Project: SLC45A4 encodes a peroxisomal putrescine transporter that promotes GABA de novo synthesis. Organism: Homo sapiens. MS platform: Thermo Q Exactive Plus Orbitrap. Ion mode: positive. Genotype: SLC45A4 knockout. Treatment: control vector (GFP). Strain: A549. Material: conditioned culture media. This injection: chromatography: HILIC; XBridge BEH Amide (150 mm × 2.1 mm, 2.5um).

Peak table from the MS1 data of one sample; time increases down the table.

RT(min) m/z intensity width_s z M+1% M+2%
8.86 166.052 4.2e4 50 - - -
8.87 217.106 1.0e5 5 - - -
8.88 94.066 3.8e4 37 - - -
8.90 87.056 4.0e4 32 - - -
8.91 178.009 1.8e5 16 - - -
8.91 119.085 4.3e4 4 - - -
8.95 199.991 4.3e4 15 - - -
8.95 119.086 4.0e4 3 - - -
8.96 150.113 3.9e4 55 - - -
9.00 167.049 5.5e4 59 - - -
9.00 184.046 4.5e4 56 - - -
9.00 119.086 4.5e4 4 - - -
9.01 310.222 3.7e4 3 - - -
9.02 203.934 8.2e4 108 - - -
9.05 119.086 4.1e4 5 - - -
9.06 355.011 4.5e4 6 - - -
9.07 241.050 1.3e5 63 - - -
9.07 180.978 4.7e4 31 - - -
9.08 186.995 6.1e4 39 - - -
9.08 178.881 4.1e4 31 - - -
9.09 76.076 3.9e4 69 - - -
9.10 262.981 6.8e4 33 - - -
9.13 200.237 4.2e4 40 - - -
9.16 280.954 5.2e4 39 - - -
9.16 119.086 3.9e4 3 - - -
9.18 144.928 6.4e4 41 - - -
9.23 163.907 4.0e4 36 - - -
9.25 119.086 4.7e4 5 - - -
9.25 481.317 3.9e4 10 - - -
9.26 184.889 8.7e4 39 - - -
9.26 139.012 4.7e4 23 - - -
9.34 366.139 5.4e4 45 - - -
9.35 114.067 3.9e4 24 - - -
9.35 310.222 4.1e4 21 - - -
9.36 338.108 4.7e4 40 - - -
9.36 342.176 4.6e4 21 - - -
9.36 178.072 3.8e4 3 - - -
9.39 233.079 9.7e4 116 - - -
9.40 85.040 5.0e4 114 - - -
9.40 198.074 4.0e4 10 - - -
9.40 151.087 3.8e4 11 - - -
9.41 112.040 3.7e4 10 - - -
9.41 355.233 4.3e4 85 - - -
9.41 142.948 4.2e4 38 - - -
9.42 189.073 1.6e5 77 - - -
9.42 247.227 4.7e4 139 - - -
9.42 228.983 3.9e4 4 - - -
9.42 298.150 6.2e4 31 - - -
9.42 183.076 4.5e4 20 - - -
9.42 127.050 3.9e4 11 - - -
9.42 155.076 3.8e4 12 - - -
9.43 296.170 5.0e4 624 - - -
9.43 160.097 4.8e4 148 - - -
9.43 271.079 4.8e4 11 - - -
9.43 131.082 4.0e4 37 - - -
9.43 87.056 3.8e4 6 - - -
9.44 385.210 4.2e4 15 - - -
9.44 174.149 4.2e4 17 - - -
9.44 158.067 4.6e4 17 - - -
9.45 205.143 4.3e4 21 - - -
9.45 123.085 5.5e4 54 - - -
9.45 284.134 4.3e4 13 - - -
9.46 226.034 5.8e4 18 - - -
9.46 267.120 4.0e4 11 - - -
9.46 84.056 3.9e4 20 - - -
9.47 191.091 4.9e4 182 - - -
9.47 129.077 2.0e5 462 - - -
9.47 327.141 1.4e5 12 - - -
9.47 320.035 7.5e4 7 - - -
9.47 215.053 4.5e4 9 - - -
9.47 284.185 3.8e4 7 - - -
9.48 245.063 5.2e4 12 - - -
9.48 302.196 4.0e4 9 - - -
9.48 326.196 3.8e4 6 - - -
9.48 298.053 1.4e5 13 - - -
9.48 264.846 8.1e4 7 - - -
9.48 201.037 5.4e4 4 - - -
9.48 180.894 4.1e4 2 - - -
9.50 222.149 4.3e4 93 - - -
9.51 227.175 4.2e4 55 - - -
9.51 150.076 3.8e4 7 - - -
9.51 95.086 3.7e4 10 - - -
9.51 284.870 7.8e4 29 - - -
9.51 131.057 5.3e4 85 - - -
9.51 305.159 5.2e4 97 - - -
9.51 380.254 4.4e4 26 - - -
9.51 256.154 4.4e4 58 - - -
9.52 183.051 1.4e5 25 - - -
9.52 278.862 1.1e5 9 - - -
9.52 382.837 1.1e5 8 - - -
9.52 371.316 1.1e5 64 - - -
9.52 264.884 5.5e4 8 - - -
9.52 276.196 5.1e4 9 - - -
9.52 240.131 4.7e4 40 - - -
9.53 167.107 4.8e4 48 - - -
9.53 185.081 4.4e4 35 - - -
9.53 140.045 8.8e4 43 - - -
9.53 138.030 7.8e4 33 - - -
9.53 250.057 7.6e4 14 - - -
9.53 419.316 7.2e4 22 - - -
9.53 158.056 6.4e4 27 - - -
9.53 157.050 5.3e4 223 - - -
9.53 237.133 4.4e4 128 - - -
9.53 442.770 4.2e4 5 - - -
9.53 173.067 3.8e4 16 - - -
9.53 392.287 3.8e4 5 - - -
9.54 315.123 1.4e5 175 - - -
9.54 240.906 8.7e4 8 - - -
9.54 437.815 6.5e4 5 - - -
9.54 432.859 5.4e4 5 - - -
9.54 184.133 5.0e4 300 - - -
9.54 203.092 4.8e4 73 - - -
9.54 199.046 4.3e4 9 - - -
9.54 103.039 4.3e4 26 - - -
9.54 228.123 4.0e4 9 - - -
9.54 202.107 3.8e4 12 - - -
9.54 133.028 8.2e4 5 - - -
9.54 240.108 6.6e4 14 - - -
9.54 164.092 5.1e4 65 - - -
9.54 277.974 4.0e4 5 - - -
9.55 244.227 4.6e4 34 - - -
9.55 377.882 4.4e4 5 - - -
9.55 256.264 4.4e4 49 - - -
9.55 266.160 3.9e4 29 - - -
9.56 252.977 1.3e5 5 - - -
9.56 196.097 6.5e4 36 - - -
9.56 144.934 5.9e4 13 - - -
9.56 267.195 4.2e4 11 - - -
9.56 185.117 3.8e4 11 - - -
9.56 294.155 1.8e5 250 - - -
9.56 184.035 9.3e4 8 - - -
9.57 158.913 1.2e5 12 - - -
9.57 184.097 4.7e4 16 - - -
9.57 181.134 4.7e4 73 - - -
9.57 97.065 4.4e4 35 - - -
9.57 235.951 4.3e4 4 - - -
9.58 220.916 4.7e4 10 - - -
9.58 225.196 4.3e4 36 - - -
9.58 278.132 3.8e4 5 - - -
9.58 344.157 7.5e4 125 - - -
9.58 237.159 5.3e4 9 - - -
9.58 198.185 4.3e4 94 - - -
9.58 272.258 3.8e4 11 - - -
9.59 238.180 6.8e4 367 - - -
9.59 165.076 6.8e4 53 - - -
9.59 226.144 6.3e4 160 - - -
9.59 243.064 5.8e4 52 - - -
9.59 341.252 4.7e4 120 - - -
9.59 113.054 4.2e4 57 - - -
9.59 196.082 3.7e4 8 - - -
9.59 200.128 1.7e5 550 - - -
9.59 297.217 1.2e5 80 - - -
9.59 388.342 7.8e4 54 - - -
9.59 198.062 5.1e4 15 - - -
9.59 302.269 4.5e4 16 - - -
9.59 143.082 4.4e4 105 - - -
9.59 230.139 4.3e4 75 - - -
9.59 155.107 4.1e4 10 - - -
9.59 370.244 3.8e4 4 - - -
9.59 200.201 3.7e4 6 - - -
9.60 442.147 6.5e4 6 - - -
9.60 154.123 4.3e4 23 - - -
9.60 168.066 4.3e4 13 - - -
9.60 326.196 4.0e4 9 - - -
9.60 138.066 3.7e4 12 - - -
9.61 144.066 3.9e4 9 - - -
9.61 198.113 4.6e4 84 - - -
9.61 310.222 4.1e4 37 - - -
9.62 203.068 1.8e5 49 - - -
9.62 406.280 1.3e5 28 - - -
9.62 392.264 1.1e5 25 - - -
9.62 206.139 1.1e5 800 - - -
9.62 231.098 7.2e4 7 - - -
9.62 188.092 4.7e4 154 - - -
9.62 278.211 4.7e4 76 - - -
9.62 142.086 4.5e4 25 - - -
9.62 192.138 4.0e4 21 - - -
9.62 76.076 4.0e4 20 - - -
9.62 249.073 1.2e5 17 - - -
9.62 162.076 1.0e5 45 - - -
9.62 399.250 7.7e4 53 - - -
9.62 213.087 6.6e4 7 - - -
9.62 126.066 5.9e4 88 - - -
9.62 206.102 5.4e4 37 - - -
9.62 210.113 5.3e4 73 - - -
9.62 302.196 4.1e4 22 - - -
9.63 180.894 3.9e4 6 - - -
9.63 98.061 3.8e4 18 - - -
9.63 179.128 3.7e4 11 - - -
9.64 131.082 4.3e4 11 - - -
9.64 106.050 5.0e4 25 - - -
9.65 195.114 1.0e5 531 - - -
9.65 222.062 9.4e4 39 - - -
9.65 179.118 5.1e4 95 - - -
9.65 245.063 3.8e4 9 - - -
9.65 206.067 5.4e4 230 - - -
9.65 148.080 4.3e4 9 - - -
9.67 230.079 1.4e5 562 - - -
9.67 183.113 4.2e4 29 - - -
9.67 253.080 6.3e4 6 - - -
